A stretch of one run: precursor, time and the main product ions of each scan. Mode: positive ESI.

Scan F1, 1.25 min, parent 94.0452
62.0242 28
67.0546 69
71.0294 999
72.0282 167
80.0346 262
81.0334 45

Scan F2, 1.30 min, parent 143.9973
56.9653 127
70.0129 133
71.0495 37
79.0181 999
81.0145 49
84.9598 401
85.0285 41
88.0232 475
90.0197 24
99.0442 147
102.9704 84
120.0239 23
120.9812 38
122.0196 94
127.0393 38

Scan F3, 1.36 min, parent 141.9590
56.9653 86
70.0129 154
79.0181 999
84.9598 60
88.0232 438
120.0239 26

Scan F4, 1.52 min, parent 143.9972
56.9653 112
70.0129 155
79.0181 999
81.0145 44
84.9598 229
85.0285 26
88.0232 475
90.0196 23
99.0442 92
102.9704 50
120.0239 23
122.0196 81
127.0393 22

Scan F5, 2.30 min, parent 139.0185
56.9654 999
74.0968 596
83.0494 25
93.0700 21
94.0653 37
97.0649 25
97.9916 52
98.0602 22
98.9844 110
99.0555 21
110.0604 36
111.0556 27
112.0396 29
112.0761 24
113.1075 29
113.9640 40
114.0893 60
116.0023 45
116.9666 77
116.9722 36
121.0399 21
122.0605 31

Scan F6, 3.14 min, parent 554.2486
57.9702 50
69.9921 49
86.0967 82
104.1072 136
112.9220 61
123.1454 82
128.1089 60
181.8762 62
184.0740 150
250.2587 67
259.0366 68
299.0313 67
310.8746 75
324.1346 72
343.8800 65
397.1214 65
400.4789 75
421.2875 70
536.2369 98
554.2466 999

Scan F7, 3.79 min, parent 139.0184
56.9653 732
72.9374 65
74.0967 999
80.9480 55
90.9478 27
94.0652 27
97.0650 21
97.9915 54
98.0603 26
98.0713 37
98.9843 148
99.0554 37
111.0555 27
112.0396 27
113.1076 25
113.9640 87
114.0893 103
116.0021 35
116.9722 74
121.0399 27
131.9746 41

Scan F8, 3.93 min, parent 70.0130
69.0451 999
70.0291 93
70.0485 56
70.0655 277

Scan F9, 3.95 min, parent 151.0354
77.9990 75
79.0181 45
86.0065 27
87.0042 999
88.0044 383
88.0233 156
89.0021 66
96.0095 99
97.0097 243
97.0286 39
98.0075 33
99.0141 49
100.0141 62
110.0203 209
111.0205 263
112.0182 40
113.9640 345
115.9644 87
128.0197 34
131.9747 201
133.9751 54
138.9807 44

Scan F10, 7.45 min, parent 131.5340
78.9992 28
86.0603 41
86.0967 53
87.0043 141
88.0044 999
89.0022 431
97.0098 750
98.0075 316
100.0142 52
106.0151 54
107.0128 35
111.0206 445
112.0183 164
113.9641 46
115.9645 308
116.9723 41
117.9599 108
120.0259 29

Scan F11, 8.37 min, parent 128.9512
77.9990 77
84.0446 24
86.0066 75
87.0042 999
96.0094 83
111.9686 35
113.9640 321

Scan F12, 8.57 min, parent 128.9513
77.9990 77
84.0446 26
86.0066 76
87.0042 999
96.0095 95
111.9687 32
113.9640 335

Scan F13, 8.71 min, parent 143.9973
56.9653 123
70.0129 146
71.0495 41
79.0181 999
81.0145 42
84.9599 693
85.0286 21
88.0233 515
90.0197 28
97.0286 20
98.0602 23
98.0966 21
99.0442 132
102.0551 21
102.9705 152
120.0239 35
120.9812 67
121.9665 72
122.0196 120
127.0395 32

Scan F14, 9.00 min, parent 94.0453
53.0392 27
55.0548 25
58.9983 23
62.0243 26
67.0547 130
68.0499 32
71.0295 999
72.0282 168
80.0347 286
81.0335 58

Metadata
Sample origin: Mus musculus
Acquired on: Q Exactive
Preparation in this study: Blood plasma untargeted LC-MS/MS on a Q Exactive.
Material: blood plasma
Time: 10 weeks
Project: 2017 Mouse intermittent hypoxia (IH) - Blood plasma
